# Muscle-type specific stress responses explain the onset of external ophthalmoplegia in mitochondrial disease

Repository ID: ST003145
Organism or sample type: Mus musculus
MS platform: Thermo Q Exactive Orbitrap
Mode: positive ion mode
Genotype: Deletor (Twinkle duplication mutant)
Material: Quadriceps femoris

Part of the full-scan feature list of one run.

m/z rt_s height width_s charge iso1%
104.071 1148 1.4e6 6 - -
139.123 1148 5.8e5 6 - -
69.045 1148 3.0e5 376 - -
86.060 1148 2.1e5 168 - -
60.081 1156 1.4e5 5 - -
114.066 1158 2.6e6 11 - -
104.071 1158 1.2e6 19 - -
61.040 1159 1.7e6 11 - -
136.022 1159 4.0e5 22 - -
123.055 1162 1.2e6 5 - -
83.060 1170 6.2e5 14 - -
114.066 1172 2.6e6 11 - -
123.040 1177 2.7e6 101 1 14
213.099 1177 2.3e6 14 1 9
214.090 1177 2.0e6 16 1 6
143.040 1177 9.3e5 132 1 5
139.123 1177 6.0e5 30 - -
181.031 1177 4.3e5 12 - -
166.046 1177 4.0e5 91 - -
137.046 1177 3.7e5 99 - -
139.018 1177 3.3e5 384 - -
198.001 1177 3.1e5 14 - -
193.134 1177 3.0e5 8 1 7
201.030 1177 2.8e5 12 - -
197.017 1177 2.4e5 47 - -
212.106 1177 2.2e5 12 - -
212.085 1177 1.8e5 26 - -
212.104 1177 1.7e5 13 - -
180.003 1177 1.7e5 6 - -
228.232 1177 1.5e5 12 - -
179.991 1177 1.3e5 12 - -
123.055 1178 1.4e6 19 - -
141.051 1178 4.7e5 19 - -
97.991 1178 1.8e5 364 - -
59.061 1180 1.6e6 6 - -
114.066 1182 2.6e6 11 - -
59.061 1184 1.8e6 6 - -
74.060 1184 4.1e5 12 - -
61.040 1186 1.7e6 6 1 2
104.071 1186 1.2e6 19 - -
